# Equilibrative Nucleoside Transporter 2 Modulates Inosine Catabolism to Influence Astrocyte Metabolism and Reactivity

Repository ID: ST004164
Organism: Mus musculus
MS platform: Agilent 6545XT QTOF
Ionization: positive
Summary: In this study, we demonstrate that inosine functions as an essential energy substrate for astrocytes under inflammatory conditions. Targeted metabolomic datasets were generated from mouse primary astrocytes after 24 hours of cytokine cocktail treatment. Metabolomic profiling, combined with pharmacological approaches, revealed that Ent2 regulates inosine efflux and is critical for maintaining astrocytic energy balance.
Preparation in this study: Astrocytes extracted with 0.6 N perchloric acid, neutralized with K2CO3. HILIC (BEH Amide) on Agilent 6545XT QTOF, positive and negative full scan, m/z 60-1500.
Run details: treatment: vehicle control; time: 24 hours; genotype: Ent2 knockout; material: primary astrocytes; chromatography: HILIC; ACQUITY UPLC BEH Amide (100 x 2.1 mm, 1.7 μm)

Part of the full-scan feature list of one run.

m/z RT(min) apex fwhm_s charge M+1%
723.923 0.86 1.7e3 7 - -
387.192 0.86 7.5e2 3 - -
1074.868 0.86 6.8e2 7 - -
840.905 0.86 6.5e2 8 - -
1072.871 0.86 4.4e2 7 - -
1076.866 0.87 5.7e2 7 - -
955.890 0.88 6.2e2 9 - -
606.940 0.88 4.8e2 8 - -
838.907 0.89 6.8e2 7 - -
228.195 0.89 3.4e2 2 - -
719.928 0.91 9.1e2 7 - -
842.901 0.91 3.3e2 4 - -
1191.850 0.91 3.0e2 5 - -
577.365 0.92 1.2e3 2 - -
103.075 0.92 1.1e3 2 - -
340.232 0.92 9.7e2 2 - -
245.135 0.92 9.1e2 2 - -
768.474 0.92 8.6e2 2 2 69
289.161 0.92 8.2e2 2 - -
246.242 0.92 7.1e2 2 - -
251.185 0.92 5.7e2 2 - -
577.028 0.92 5.7e2 2 - -
599.379 0.92 4.7e2 2 - -
836.911 0.92 3.1e2 5 - -
59.049 0.93 1.6e3 2 - -
273.166 0.93 1.5e3 2 - -
401.261 0.93 1.5e3 2 2 51
724.449 0.93 1.5e3 2 2 82
137.013 0.93 1.5e3 20 - -
393.209 0.93 1.4e3 2 - -
503.653 0.93 1.4e3 3 3 78
488.977 0.93 1.4e3 2 - -
516.337 0.93 1.3e3 2 - -
740.461 0.93 1.2e3 2 - -
562.353 0.93 1.1e3 2 3 71
437.235 0.93 1.1e3 2 - -
606.369 0.93 1.1e3 3 - -
555.353 0.93 1.1e3 2 - -
430.299 0.93 1.1e3 2 - -
746.461 0.93 1.0e3 2 2 89
784.486 0.93 1.0e3 2 - -
533.004 0.93 1.0e3 2 - -
547.678 0.93 9.9e2 2 3 76
372.258 0.93 9.7e2 2 - -
371.227 0.93 9.6e2 3 - -
392.747 0.93 9.3e2 2 - -
386.274 0.93 9.3e2 2 - -
370.735 0.93 8.9e2 2 - -
650.395 0.93 8.8e2 2 - -
444.315 0.93 8.4e2 2 - -
460.302 0.93 7.6e2 3 - -
379.248 0.93 7.6e2 2 - -
628.381 0.93 7.4e2 2 2 64
474.637 0.93 7.4e2 2 - -
488.341 0.93 7.4e2 2 - -
672.407 0.93 6.8e2 3 - -
532.367 0.93 6.7e2 2 - -
482.306 0.93 6.7e2 2 - -
594.848 0.93 6.5e2 2 - -
828.514 0.93 6.3e2 2 - -
436.774 0.93 6.1e2 2 - -
244.263 0.93 6.0e2 2 - -
639.376 0.93 5.0e2 2 - -
444.952 0.93 3.4e2 2 - -
590.404 0.93 3.3e2 2 - -
475.955 0.93 3.2e2 2 - -
251.998 0.94 9.8e2 9 - -
550.822 0.94 5.9e2 2 - -
358.243 0.94 5.6e2 3 - -
125.025 0.94 4.8e2 4 - -
126.021 0.94 3.2e2 2 - -
143.018 0.94 9.7e2 4 - -
158.996 0.94 5.5e2 3 - -
101.008 0.95 1.0e3 4 - -
300.201 0.95 9.3e2 9 - -
104.107 0.95 6.8e2 10 - -
163.959 0.95 5.8e2 8 - -
434.311 0.95 5.3e2 7 - -
726.880 0.95 4.9e2 19 - -
473.263 0.96 1.5e3 10 - -
141.110 0.96 8.6e2 4 - -
84.996 0.96 4.2e2 4 - -
124.076 0.96 3.7e2 2 - -
83.999 0.97 4.7e2 6 - -
728.877 0.97 3.9e2 20 - -
196.168 0.97 3.3e2 3 - -
146.164 0.98 9.1e2 7 - -
144.015 0.98 5.3e2 5 - -
165.956 0.98 3.2e2 7 - -
492.915 0.98 2.8e2 4 - -
194.117 0.99 1.3e3 9 - -
284.178 0.99 4.5e2 8 - -
72.081 0.99 4.3e2 9 - -
375.934 0.99 4.2e2 19 - -
179.937 0.99 4.4e2 7 - -
99.971 0.99 4.2e2 4 - -
129.138 1.00 8.1e2 8 - -
159.059 1.00 2.5e2 2 - -
203.222 1.01 8.2e2 8 - -
129.102 1.01 6.1e2 17 - -
152.070 1.01 5.2e2 15 - -
222.112 1.01 4.8e2 14 - -
227.223 1.02 1.2e3 15 - -
74.096 1.02 4.6e2 6 - -
474.267 1.02 3.9e2 10 - -
109.076 1.04 3.5e2 9 - -
240.153 1.04 3.1e2 5 - -
135.044 1.06 2.4e2 2 - -
838.907 1.09 2.8e2 4 - -
139.087 1.13 6.0e2 4 - -
389.256 1.13 4.3e2 2 - -
177.112 1.14 6.6e2 16 - -
202.179 1.14 6.3e2 4 - -
140.937 1.14 4.1e2 4 - -
348.032 1.14 4.1e2 4 - -
349.181 1.14 3.4e2 2 - -
133.086 1.14 1.6e3 5 - -
286.997 1.14 1.0e3 5 - -
138.938 1.14 7.8e2 5 - -
143.082 1.14 5.3e2 6 - -
100.113 1.14 4.7e2 3 - -
314.062 1.14 4.4e2 5 - -
259.967 1.14 2.9e2 3 - -
366.000 1.15 1.3e3 3 - -
255.181 1.15 5.9e2 7 - -
402.071 1.15 4.1e2 5 - -
95.060 1.15 3.9e2 5 - -
299.985 1.15 3.4e2 4 - -
386.083 1.16 8.8e2 6 - -
77.017 1.16 3.7e2 2 - -
146.165 1.16 3.6e2 3 - -
109.076 1.16 3.1e2 2 - -
82.052 1.17 4.2e2 2 - -
425.361 1.17 3.3e2 8 - -
105.954 1.19 4.8e2 18 - -
139.051 1.19 4.1e2 13 - -
272.975 1.19 2.9e2 4 - -
85.910 1.19 2.8e2 4 - -
427.376 1.20 5.8e2 10 - -
228.195 1.20 5.1e2 15 - -
399.346 1.20 4.5e2 11 - -
223.976 1.20 2.8e2 4 - -
109.101 1.21 7.8e2 19 - -
149.023 1.21 6.9e2 22 - -
391.283 1.21 4.4e2 6 - -
255.121 1.21 3.2e2 3 - -
239.127 1.21 3.0e2 4 - -
138.066 1.22 1.4e3 21 - -
155.107 1.22 4.6e2 8 - -
373.936 1.22 4.5e2 19 - -
155.070 1.22 4.3e2 5 - -
492.916 1.22 3.6e2 12 - -
151.111 1.22 3.3e2 2 - -
144.927 1.22 3.2e2 3 - -
255.193 1.22 3.0e2 3 - -
57.034 1.22 2.9e2 4 - -
389.911 1.22 2.6e2 4 - -
155.945 1.23 1.1e3 5 - -
99.044 1.23 1.1e3 8 - -
167.107 1.23 1.0e3 10 - -
111.044 1.23 6.7e2 4 - -
139.972 1.23 6.0e2 10 - -
55.989 1.23 5.6e2 5 - -
101.040 1.23 5.3e2 3 - -
135.117 1.23 3.4e2 5 - -
183.102 1.24 5.6e2 20 - -
142.091 1.24 3.6e2 2 - -
185.117 1.24 2.8e2 4 - -
387.101 1.24 1.4e3 4 - -
121.101 1.24 1.0e3 7 - -
102.128 1.24 9.6e2 4 - -
181.122 1.24 5.6e2 6 - -
317.174 1.24 5.4e2 2 - -
161.107 1.24 5.2e2 3 - -
157.943 1.24 4.6e2 7 - -
168.137 1.24 4.0e2 4 - -
106.065 1.25 1.2e3 4 - -
237.195 1.25 1.1e3 4 - -
118.013 1.25 7.7e2 7 - -
159.059 1.25 7.1e2 4 - -
124.024 1.25 6.4e2 18 - -
100.952 1.25 5.6e2 11 - -
248.051 1.25 5.5e2 3 - -
203.976 1.25 4.5e2 9 - -
134.062 1.25 4.0e2 4 - -
172.112 1.25 3.8e2 3 - -
144.081 1.25 3.4e2 3 - -
166.061 1.25 3.3e2 5 - -
86.970 1.25 3.0e2 2 - -
313.162 1.25 2.9e2 3 - -
115.076 1.26 1.2e3 5 - -
95.086 1.26 1.1e3 8 - -
235.019 1.26 1.1e3 6 - -
461.042 1.26 1.1e3 3 - -
288.289 1.26 8.5e2 7 - -
88.112 1.26 7.7e2 4 - -
169.085 1.26 7.3e2 7 - -
176.875 1.26 7.0e2 4 - -
153.091 1.26 6.2e2 5 - -
55.054 1.26 6.1e2 14 - -
